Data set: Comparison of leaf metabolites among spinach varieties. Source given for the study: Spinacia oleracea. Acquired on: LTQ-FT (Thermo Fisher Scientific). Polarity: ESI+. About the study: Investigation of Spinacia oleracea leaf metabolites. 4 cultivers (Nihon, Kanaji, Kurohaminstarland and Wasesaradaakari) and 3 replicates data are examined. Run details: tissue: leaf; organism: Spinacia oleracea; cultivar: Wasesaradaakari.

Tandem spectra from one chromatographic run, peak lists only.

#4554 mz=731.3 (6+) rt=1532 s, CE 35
top (above 60% of base peak): m/z 799.3; 826.4; 831.9
mid (5-25%): m/z 693.6; 709.8; 793.6; 795.7; 822.7; 828.1; 998.8

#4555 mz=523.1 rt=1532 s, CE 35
top (above 60% of base peak): m/z 347.1
low (below 5%): m/z 361.1

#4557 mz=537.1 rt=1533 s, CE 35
top (above 60% of base peak): m/z 361.1

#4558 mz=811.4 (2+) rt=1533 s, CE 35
top (above 60% of base peak): m/z 737.0
high (25-60%): m/z 680.4
mid (5-25%): m/z 666.5; 722.8; 736.3; 788.3; 793.6; 1066.4; 1165.5; 1222.5

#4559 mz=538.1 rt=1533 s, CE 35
top (above 60% of base peak): m/z 361.1; 362.1

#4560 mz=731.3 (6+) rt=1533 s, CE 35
top (above 60% of base peak): m/z 831.9
high (25-60%): m/z 793.5; 799.2; 826.4
mid (5-25%): m/z 666.5; 693.6; 795.7; 822.5; 828.3; 991.1

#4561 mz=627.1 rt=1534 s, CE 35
top (above 60% of base peak): m/z 581.7; 608.3
high (25-60%): m/z 229.2; 572.9; 594.2; 597.4; 604.0; 611.3; 615.7
mid (5-25%): m/z 569.1

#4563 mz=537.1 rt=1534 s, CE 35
top (above 60% of base peak): m/z 361.1

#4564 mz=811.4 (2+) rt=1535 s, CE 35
top (above 60% of base peak): m/z 736.8
high (25-60%): m/z 680.2; 737.4
mid (5-25%): m/z 666.2; 681.0; 722.9; 788.5; 1066.4; 1164.8; 1165.6

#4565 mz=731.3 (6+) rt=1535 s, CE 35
top (above 60% of base peak): m/z 799.2; 826.2; 831.9
high (25-60%): m/z 828.3
mid (5-25%): m/z 693.1; 709.7; 793.7; 795.8; 822.7; 998.6

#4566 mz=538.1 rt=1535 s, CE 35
top (above 60% of base peak): m/z 361.1; 362.1

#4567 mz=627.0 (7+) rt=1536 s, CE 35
top (above 60% of base peak): m/z 666.1; 688.7; 693.4
high (25-60%): m/z 608.5; 661.5; 699.2; 793.7; 799.2
mid (5-25%): m/z 760.6; 795.1

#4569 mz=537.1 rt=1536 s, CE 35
top (above 60% of base peak): m/z 361.1

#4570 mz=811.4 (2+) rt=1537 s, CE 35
top (above 60% of base peak): m/z 736.8
high (25-60%): m/z 680.3; 737.5; 788.5; 1165.5
mid (5-25%): m/z 666.3; 681.0; 722.8; 793.7; 1066.5

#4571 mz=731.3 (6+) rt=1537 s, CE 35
top (above 60% of base peak): m/z 831.9
high (25-60%): m/z 799.3; 826.4; 828.3
mid (5-25%): m/z 666.1; 688.7; 693.7; 790.0; 793.9; 795.7

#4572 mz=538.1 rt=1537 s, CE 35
top (above 60% of base peak): m/z 361.1; 362.1

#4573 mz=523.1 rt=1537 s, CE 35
top (above 60% of base peak): m/z 347.1

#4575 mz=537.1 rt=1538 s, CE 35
top (above 60% of base peak): m/z 361.1

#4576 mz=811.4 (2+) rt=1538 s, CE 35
top (above 60% of base peak): m/z 737.1
high (25-60%): m/z 680.2
mid (5-25%): m/z 666.3; 681.0; 723.0; 736.3; 788.5; 793.6; 1165.6; 1222.6

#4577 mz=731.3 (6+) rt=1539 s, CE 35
top (above 60% of base peak): m/z 831.9
high (25-60%): m/z 799.3; 826.3
mid (5-25%): m/z 693.5; 709.5; 793.7; 795.8; 823.0; 828.3; 838.7

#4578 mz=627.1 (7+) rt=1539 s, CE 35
top (above 60% of base peak): m/z 666.3; 688.8; 693.4; 799.3
high (25-60%): m/z 661.6; 793.4
mid (5-25%): m/z 590.5; 686.0; 690.6; 784.1

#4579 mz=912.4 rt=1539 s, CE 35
top (above 60% of base peak): m/z 877.1; 879.8; 893.5
high (25-60%): m/z 301.0; 828.6; 837.2; 858.3; 871.0; 872.9; 875.5

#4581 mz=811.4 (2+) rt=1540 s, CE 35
top (above 60% of base peak): m/z 736.8
high (25-60%): m/z 680.2; 737.5
mid (5-25%): m/z 666.3; 681.0; 723.0; 788.5; 1066.5; 1164.6; 1165.5

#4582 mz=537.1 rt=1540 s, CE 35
top (above 60% of base peak): m/z 361.1

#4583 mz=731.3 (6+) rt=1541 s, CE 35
top (above 60% of base peak): m/z 831.9
high (25-60%): m/z 799.2; 826.3
mid (5-25%): m/z 688.8; 693.3; 709.6; 793.7; 795.7; 822.8; 828.1

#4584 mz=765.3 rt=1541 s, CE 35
top (above 60% of base peak): m/z 608.1
high (25-60%): m/z 576.2; 729.1; 733.2
mid (5-25%): m/z 550.2; 593.9; 697.3; 715.2; 747.2
low (below 5%): m/z 705.2

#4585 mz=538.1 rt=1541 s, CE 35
top (above 60% of base peak): m/z 362.1
high (25-60%): m/z 361.2

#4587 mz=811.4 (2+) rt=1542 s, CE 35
top (above 60% of base peak): m/z 736.7
high (25-60%): m/z 680.2; 737.5
mid (5-25%): m/z 666.4; 680.9; 722.8; 788.4; 793.6; 1164.7; 1165.6

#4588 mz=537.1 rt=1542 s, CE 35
top (above 60% of base peak): m/z 361.1
low (below 5%): m/z 347.1

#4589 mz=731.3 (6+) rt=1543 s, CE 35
top (above 60% of base peak): m/z 799.3; 826.3; 831.9
high (25-60%): m/z 828.2
mid (5-25%): m/z 709.7; 793.7; 818.4; 822.8; 838.6; 950.3

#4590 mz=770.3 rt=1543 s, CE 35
top (above 60% of base peak): m/z 492.0; 740.1
high (25-60%): m/z 325.1; 522.2
mid (5-25%): m/z 307.2; 337.2; 355.2; 415.1; 537.1; 555.1

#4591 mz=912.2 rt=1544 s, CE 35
top (above 60% of base peak): m/z 879.8; 893.6
high (25-60%): m/z 301.2; 837.5; 856.3; 862.3; 874.6; 875.7; 877.0; 890.1

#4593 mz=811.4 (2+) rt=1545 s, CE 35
top (above 60% of base peak): m/z 736.8
high (25-60%): m/z 680.2; 737.4
mid (5-25%): m/z 666.2; 680.9; 722.9; 788.3; 793.6; 1165.5; 1222.6

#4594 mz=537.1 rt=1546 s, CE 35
top (above 60% of base peak): m/z 361.2
mid (5-25%): m/z 347.1

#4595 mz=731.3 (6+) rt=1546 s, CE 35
top (above 60% of base peak): m/z 826.2; 831.9
high (25-60%): m/z 793.7; 799.3
mid (5-25%): m/z 693.7; 709.5; 822.8; 828.0; 832.5; 998.5

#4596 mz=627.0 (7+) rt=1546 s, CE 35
top (above 60% of base peak): m/z 666.3; 688.7; 693.4; 799.2
high (25-60%): m/z 661.5; 663.3; 793.5
mid (5-25%): m/z 608.3; 685.8; 795.5

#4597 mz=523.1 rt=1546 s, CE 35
top (above 60% of base peak): m/z 347.1

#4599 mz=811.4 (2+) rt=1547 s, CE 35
top (above 60% of base peak): m/z 736.8
high (25-60%): m/z 680.2; 737.5; 788.5
mid (5-25%): m/z 666.2; 680.9; 722.9; 1164.5; 1165.4; 1166.5

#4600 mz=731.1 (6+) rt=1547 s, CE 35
top (above 60% of base peak): m/z 799.3; 831.9
high (25-60%): m/z 826.5
mid (5-25%): m/z 688.8; 693.4; 709.6; 793.7; 795.8; 822.9; 828.4

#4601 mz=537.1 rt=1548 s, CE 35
top (above 60% of base peak): m/z 361.1
high (25-60%): m/z 347.1

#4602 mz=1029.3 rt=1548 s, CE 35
top (above 60% of base peak): m/z 990.2; 1005.1; 1008.1
high (25-60%): m/z 988.3; 996.0; 1000.0; 1001.2; 1007.1; 1011.0; 1012.7

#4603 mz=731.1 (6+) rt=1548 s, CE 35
top (above 60% of base peak): m/z 826.2; 831.8
high (25-60%): m/z 795.6; 799.2
mid (5-25%): m/z 688.7; 693.3; 793.5; 822.6; 828.3; 991.2

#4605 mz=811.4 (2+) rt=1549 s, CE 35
top (above 60% of base peak): m/z 737.0
high (25-60%): m/z 680.2
mid (5-25%): m/z 666.2; 680.9; 722.9; 728.0; 736.3; 788.5; 1165.5; 1222.5

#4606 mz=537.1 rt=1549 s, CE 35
top (above 60% of base peak): m/z 361.1
high (25-60%): m/z 347.1

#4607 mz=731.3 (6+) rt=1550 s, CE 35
top (above 60% of base peak): m/z 799.3; 826.4; 831.9
high (25-60%): m/z 793.5; 822.8; 828.3
mid (5-25%): m/z 688.7; 693.7; 709.8; 838.4

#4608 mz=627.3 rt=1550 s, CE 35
top (above 60% of base peak): m/z 229.2; 573.2; 581.7; 590.8; 594.6; 608.4
high (25-60%): m/z 558.3; 571.4; 597.2; 604.6

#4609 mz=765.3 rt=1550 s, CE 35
top (above 60% of base peak): m/z 733.1
high (25-60%): m/z 576.2; 608.1
mid (5-25%): m/z 550.2; 673.1; 697.3; 705.1; 715.2; 729.2; 747.1

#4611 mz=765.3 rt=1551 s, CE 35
top (above 60% of base peak): m/z 608.1; 733.2
high (25-60%): m/z 576.1
mid (5-25%): m/z 550.3; 689.2; 697.2; 705.2; 715.1; 729.2; 747.2

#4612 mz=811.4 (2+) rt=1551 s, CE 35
top (above 60% of base peak): m/z 737.0
high (25-60%): m/z 680.2; 788.4
mid (5-25%): m/z 666.2; 680.9; 722.8; 736.3; 793.5; 1164.5; 1165.5

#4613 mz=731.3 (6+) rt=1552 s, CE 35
top (above 60% of base peak): m/z 826.4; 831.9
high (25-60%): m/z 799.3
mid (5-25%): m/z 693.3; 709.5; 793.6; 822.8; 828.2; 838.6; 998.8

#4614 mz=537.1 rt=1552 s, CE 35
top (above 60% of base peak): m/z 361.1
high (25-60%): m/z 347.1

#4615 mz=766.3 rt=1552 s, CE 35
top (above 60% of base peak): m/z 608.1; 733.2; 734.2
high (25-60%): m/z 550.2; 576.2; 577.1; 609.1
mid (5-25%): m/z 551.2; 715.2; 716.3

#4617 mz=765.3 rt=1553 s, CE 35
top (above 60% of base peak): m/z 733.2
high (25-60%): m/z 576.3; 608.1
mid (5-25%): m/z 550.2; 594.0; 689.2; 705.1; 715.1; 729.2; 747.1

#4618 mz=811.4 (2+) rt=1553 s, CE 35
top (above 60% of base peak): m/z 736.9
high (25-60%): m/z 680.2
mid (5-25%): m/z 666.2; 681.0; 722.8; 788.5; 793.7; 1164.5; 1165.5; 1222.5

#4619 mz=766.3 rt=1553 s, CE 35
top (above 60% of base peak): m/z 734.2
high (25-60%): m/z 577.2; 609.1
mid (5-25%): m/z 551.2; 576.2; 608.2; 706.2; 716.1; 730.3; 733.4

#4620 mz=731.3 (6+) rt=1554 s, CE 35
top (above 60% of base peak): m/z 831.9
high (25-60%): m/z 799.3; 826.3
mid (5-25%): m/z 693.2; 793.6; 795.5; 822.7; 828.4; 839.0; 950.2

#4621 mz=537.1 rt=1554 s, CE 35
top (above 60% of base peak): m/z 361.1
mid (5-25%): m/z 347.1

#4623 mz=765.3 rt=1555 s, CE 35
top (above 60% of base peak): m/z 608.1; 733.1
high (25-60%): m/z 576.1
mid (5-25%): m/z 550.2; 594.0; 697.2; 705.1; 715.2; 729.1; 747.0

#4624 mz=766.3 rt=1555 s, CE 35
top (above 60% of base peak): m/z 734.3
high (25-60%): m/z 577.1; 608.1; 609.2; 733.3
mid (5-25%): m/z 550.3; 551.2; 576.2; 706.2; 716.1

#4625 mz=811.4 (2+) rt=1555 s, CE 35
top (above 60% of base peak): m/z 680.3; 736.7
high (25-60%): m/z 737.3; 788.5
mid (5-25%): m/z 666.3; 722.9; 793.9; 1164.6; 1165.5; 1222.6

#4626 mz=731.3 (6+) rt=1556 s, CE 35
top (above 60% of base peak): m/z 826.3; 831.9
high (25-60%): m/z 799.3; 828.2
mid (5-25%): m/z 688.9; 693.1; 793.9; 795.9; 822.8; 998.6

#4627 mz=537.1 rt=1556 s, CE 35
top (above 60% of base peak): m/z 361.1
mid (5-25%): m/z 347.1

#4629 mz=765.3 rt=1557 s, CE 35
top (above 60% of base peak): m/z 608.2; 733.1
high (25-60%): m/z 576.1
mid (5-25%): m/z 550.2; 594.0; 697.1; 705.2; 715.1; 729.1; 747.1

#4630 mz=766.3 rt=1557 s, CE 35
top (above 60% of base peak): m/z 734.2
high (25-60%): m/z 577.2; 609.1
mid (5-25%): m/z 551.2; 576.1; 608.1; 716.1; 730.3; 733.2; 748.1

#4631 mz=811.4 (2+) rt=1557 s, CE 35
top (above 60% of base peak): m/z 680.4; 736.8
high (25-60%): m/z 737.4; 1165.6
mid (5-25%): m/z 666.5; 723.0; 788.5; 793.7; 1164.7; 1166.7

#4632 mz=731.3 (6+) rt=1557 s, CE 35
top (above 60% of base peak): m/z 826.2; 831.9
high (25-60%): m/z 799.3; 828.3
mid (5-25%): m/z 688.7; 693.4; 793.5; 795.4; 822.9; 950.2

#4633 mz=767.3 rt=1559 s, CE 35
top (above 60% of base peak): m/z 735.3
high (25-60%): m/z 578.2; 609.2; 610.1
mid (5-25%): m/z 552.1; 577.2; 699.0; 717.2; 731.4; 734.6

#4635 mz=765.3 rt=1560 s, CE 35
top (above 60% of base peak): m/z 608.1; 733.1
high (25-60%): m/z 576.2
mid (5-25%): m/z 550.2; 594.1; 697.2; 705.2; 715.3; 729.1; 747.1

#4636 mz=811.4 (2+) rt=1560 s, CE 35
top (above 60% of base peak): m/z 736.7
high (25-60%): m/z 680.4; 737.4
mid (5-25%): m/z 666.1; 679.8; 722.8; 788.5; 793.6; 1164.4; 1165.5

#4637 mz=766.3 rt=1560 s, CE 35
top (above 60% of base peak): m/z 734.1
high (25-60%): m/z 577.1; 609.2
mid (5-25%): m/z 550.3; 551.2; 576.3; 608.2; 716.2; 730.1; 748.2

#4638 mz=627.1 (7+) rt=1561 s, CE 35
top (above 60% of base peak): m/z 666.2; 688.8; 693.3; 799.2
high (25-60%): m/z 661.6
mid (5-25%): m/z 229.2; 658.8; 716.2; 793.5; 795.6

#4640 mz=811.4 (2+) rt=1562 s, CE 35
top (above 60% of base peak): m/z 737.0
high (25-60%): m/z 680.2
mid (5-25%): m/z 666.2; 680.9; 722.7; 736.3; 788.5; 793.9; 1164.5; 1165.5

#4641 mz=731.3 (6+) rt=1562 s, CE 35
top (above 60% of base peak): m/z 826.4; 831.8
high (25-60%): m/z 799.3
mid (5-25%): m/z 688.7; 693.4; 709.3; 790.3; 793.6; 822.8; 828.3

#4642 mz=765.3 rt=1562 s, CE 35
top (above 60% of base peak): m/z 733.2
high (25-60%): m/z 576.2; 608.2
mid (5-25%): m/z 550.3; 689.3; 697.2; 705.3; 715.3; 729.1; 747.2

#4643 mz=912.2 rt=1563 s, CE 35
top (above 60% of base peak): m/z 875.7; 879.7
high (25-60%): m/z 835.4; 849.8; 852.2; 874.3; 893.2
mid (5-25%): m/z 837.4; 856.2; 892.6

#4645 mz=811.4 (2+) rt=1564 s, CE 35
top (above 60% of base peak): m/z 737.0
high (25-60%): m/z 680.1
mid (5-25%): m/z 666.5; 680.9; 722.8; 736.3; 788.3; 1164.5; 1165.5; 1222.6

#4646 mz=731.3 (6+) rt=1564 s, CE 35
top (above 60% of base peak): m/z 799.3; 826.2; 832.0
mid (5-25%): m/z 666.3; 688.9; 793.7; 795.9; 822.7; 828.4; 950.2

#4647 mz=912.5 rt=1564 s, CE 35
top (above 60% of base peak): m/z 875.8; 893.6
high (25-60%): m/z 837.1; 850.1; 852.5; 856.4; 877.0; 879.2; 887.8; 899.0

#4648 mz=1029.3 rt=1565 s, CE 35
top (above 60% of base peak): m/z 988.1; 992.9; 995.7; 1001.0; 1010.3
high (25-60%): m/z 974.0; 1003.1; 1007.7; 1008.3; 1015.0

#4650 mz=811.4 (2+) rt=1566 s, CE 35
top (above 60% of base peak): m/z 737.0
high (25-60%): m/z 680.2
mid (5-25%): m/z 666.5; 681.0; 722.7; 736.3; 788.3; 793.6; 1066.5; 1165.5

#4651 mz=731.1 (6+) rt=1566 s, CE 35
top (above 60% of base peak): m/z 826.3; 831.9
high (25-60%): m/z 799.3
mid (5-25%): m/z 693.4; 709.5; 793.7; 822.6; 828.4; 943.4; 950.2

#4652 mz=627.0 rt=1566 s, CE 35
top (above 60% of base peak): m/z 229.1; 594.6; 608.3
high (25-60%): m/z 558.3; 567.2; 572.9; 581.7; 590.7; 592.0; 597.4

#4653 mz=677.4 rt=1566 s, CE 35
top (above 60% of base peak): m/z 411.3
high (25-60%): m/z 429.3
mid (5-25%): m/z 285.1; 287.1; 375.3; 393.3; 615.5; 659.1
low (below 5%): m/z 505.9; 645.3

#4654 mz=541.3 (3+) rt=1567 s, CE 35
top (above 60% of base peak): m/z 736.6
mid (5-25%): m/z 491.3; 509.6; 525.6; 680.0
low (below 5%): m/z 497.7; 582.7

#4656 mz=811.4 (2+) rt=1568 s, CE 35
top (above 60% of base peak): m/z 736.9
high (25-60%): m/z 680.2
mid (5-25%): m/z 666.2; 681.0; 722.8; 788.4; 793.5; 1066.5; 1164.6; 1165.6

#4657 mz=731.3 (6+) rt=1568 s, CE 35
top (above 60% of base peak): m/z 831.8
high (25-60%): m/z 799.3; 822.7; 826.3
mid (5-25%): m/z 693.6; 709.5; 793.4; 795.5; 828.1; 828.7

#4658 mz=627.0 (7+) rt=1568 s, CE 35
top (above 60% of base peak): m/z 666.2; 688.7; 693.3; 799.3
high (25-60%): m/z 661.5
mid (5-25%): m/z 594.5; 608.3; 685.5; 793.9; 838.1

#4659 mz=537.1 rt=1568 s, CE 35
top (above 60% of base peak): m/z 361.1

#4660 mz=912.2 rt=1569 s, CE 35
top (above 60% of base peak): m/z 835.2; 875.3; 893.5
high (25-60%): m/z 301.2; 837.8; 852.5; 879.6; 887.1; 891.4

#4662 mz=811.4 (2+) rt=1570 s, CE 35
top (above 60% of base peak): m/z 736.9
high (25-60%): m/z 680.2
mid (5-25%): m/z 666.3; 680.9; 722.8; 788.5; 793.6; 1164.5; 1165.5; 1222.5

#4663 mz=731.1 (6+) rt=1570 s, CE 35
top (above 60% of base peak): m/z 826.3; 831.9
high (25-60%): m/z 799.2
mid (5-25%): m/z 693.0; 709.7; 790.3; 793.9; 795.8; 828.2; 850.3

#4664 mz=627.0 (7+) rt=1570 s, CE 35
top (above 60% of base peak): m/z 688.9; 693.5
high (25-60%): m/z 661.6; 666.3; 793.5; 799.2
mid (5-25%): m/z 608.4; 685.9; 768.6; 795.6

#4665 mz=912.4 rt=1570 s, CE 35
top (above 60% of base peak): m/z 875.7; 879.6; 893.9
high (25-60%): m/z 301.2; 745.3; 856.1; 863.9; 873.8; 877.3; 893.3

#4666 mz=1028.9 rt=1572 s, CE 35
top (above 60% of base peak): m/z 1007.7
high (25-60%): m/z 965.6; 979.1; 990.9; 991.5; 1002.3; 1005.1; 1005.7; 1009.5; 1010.2

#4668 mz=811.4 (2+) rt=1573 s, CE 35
top (above 60% of base peak): m/z 736.7
high (25-60%): m/z 680.5
mid (5-25%): m/z 666.1; 679.8; 722.9; 737.4; 788.4; 1164.5; 1165.5; 1222.5

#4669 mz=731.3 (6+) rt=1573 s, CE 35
top (above 60% of base peak): m/z 826.4; 832.1
high (25-60%): m/z 799.2
mid (5-25%): m/z 688.7; 693.4; 793.8; 799.8; 822.8; 828.1; 950.1

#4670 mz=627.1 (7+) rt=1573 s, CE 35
top (above 60% of base peak): m/z 661.5; 666.3; 688.7; 693.5; 799.2
high (25-60%): m/z 608.3
mid (5-25%): m/z 571.3; 685.7; 698.9; 716.2

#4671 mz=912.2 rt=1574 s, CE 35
top (above 60% of base peak): m/z 879.8; 893.3
high (25-60%): m/z 301.3; 689.5; 828.5; 856.5; 863.9; 875.7; 878.4; 894.4

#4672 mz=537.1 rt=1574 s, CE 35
top (above 60% of base peak): m/z 361.1

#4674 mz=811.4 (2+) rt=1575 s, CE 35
top (above 60% of base peak): m/z 736.9
high (25-60%): m/z 680.2
mid (5-25%): m/z 666.6; 681.0; 722.7; 788.4; 1066.4; 1164.5; 1165.5; 1222.5

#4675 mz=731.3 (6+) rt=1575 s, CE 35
top (above 60% of base peak): m/z 826.3; 831.9
high (25-60%): m/z 799.3
mid (5-25%): m/z 666.3; 693.3; 709.7; 793.6; 823.0; 828.4; 838.6

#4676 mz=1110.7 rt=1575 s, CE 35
top (above 60% of base peak): m/z 1080.2; 1085.3; 1088.2
high (25-60%): m/z 957.6; 984.2; 1023.4; 1071.1; 1074.7; 1077.4; 1082.4

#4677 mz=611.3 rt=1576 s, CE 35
top (above 60% of base peak): m/z 398.2; 399.3; 449.2; 450.2
high (25-60%): m/z 397.3; 579.3
mid (5-25%): m/z 366.2; 367.2; 438.2; 448.3

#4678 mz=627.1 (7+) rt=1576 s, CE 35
top (above 60% of base peak): m/z 666.3; 688.8; 693.5; 799.3
high (25-60%): m/z 661.5; 685.9; 793.7
mid (5-25%): m/z 581.8; 658.6; 692.9

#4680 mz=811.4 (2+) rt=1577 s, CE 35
top (above 60% of base peak): m/z 736.9
high (25-60%): m/z 680.2
mid (5-25%): m/z 666.2; 666.9; 681.0; 723.1; 788.4; 794.1; 1165.5; 1222.7

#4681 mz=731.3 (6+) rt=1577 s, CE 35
top (above 60% of base peak): m/z 831.9
high (25-60%): m/z 799.1; 826.3; 828.3
mid (5-25%): m/z 693.6; 709.7; 793.7; 795.4; 799.7; 838.8

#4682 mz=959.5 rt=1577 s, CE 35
top (above 60% of base peak): m/z 797.4
mid (5-25%): m/z 321.3; 331.2; 332.9; 412.1; 483.0; 515.2; 839.1; 930.7; 941.1

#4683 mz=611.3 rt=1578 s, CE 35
top (above 60% of base peak): m/z 398.3; 399.3; 449.2; 450.3
high (25-60%): m/z 397.2; 579.3
mid (5-25%): m/z 195.2; 367.2; 438.2; 448.2

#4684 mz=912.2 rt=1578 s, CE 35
top (above 60% of base peak): m/z 879.7; 893.7
high (25-60%): m/z 745.1; 828.4; 835.5; 837.6; 856.5; 875.6
mid (5-25%): m/z 823.9

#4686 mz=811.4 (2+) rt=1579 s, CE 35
top (above 60% of base peak): m/z 736.9
high (25-60%): m/z 680.6
mid (5-25%): m/z 666.2; 679.9; 723.0; 788.3; 793.7; 1164.5; 1165.5; 1222.5

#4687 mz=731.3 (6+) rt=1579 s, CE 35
top (above 60% of base peak): m/z 826.3; 831.9
high (25-60%): m/z 799.2
mid (5-25%): m/z 688.7; 693.5; 709.5; 793.7; 795.6; 822.7; 828.2

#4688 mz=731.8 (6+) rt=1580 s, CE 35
top (above 60% of base peak): m/z 832.0
high (25-60%): m/z 799.2; 826.4
mid (5-25%): m/z 793.6; 795.8; 799.9; 822.6; 828.5; 839.1; 950.6

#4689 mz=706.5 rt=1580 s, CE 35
top (above 60% of base peak): m/z 606.9; 658.1; 683.7
high (25-60%): m/z 650.3; 658.7; 671.6; 682.3; 687.3; 690.7; 695.3

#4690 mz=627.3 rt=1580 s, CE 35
top (above 60% of base peak): m/z 229.2; 572.9; 608.3; 609.1
high (25-60%): m/z 558.2; 567.3; 576.0; 587.2; 590.5; 594.6

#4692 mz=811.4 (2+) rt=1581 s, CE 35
top (above 60% of base peak): m/z 737.0
high (25-60%): m/z 680.2
mid (5-25%): m/z 666.2; 681.0; 722.7; 736.3; 788.3; 789.0; 1165.5; 1222.5

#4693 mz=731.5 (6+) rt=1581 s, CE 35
top (above 60% of base peak): m/z 831.9
high (25-60%): m/z 799.3; 826.3; 828.3
mid (5-25%): m/z 693.4; 709.5; 793.7; 822.8; 838.8; 950.2

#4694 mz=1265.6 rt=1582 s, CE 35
top (above 60% of base peak): m/z 1171.0; 1202.8
mid (5-25%): m/z 697.3; 1103.5

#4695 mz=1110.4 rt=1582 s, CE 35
top (above 60% of base peak): m/z 1091.2
high (25-60%): m/z 1017.3; 1045.0; 1050.2; 1052.4; 1068.7; 1075.4; 1076.1; 1077.0; 1088.0
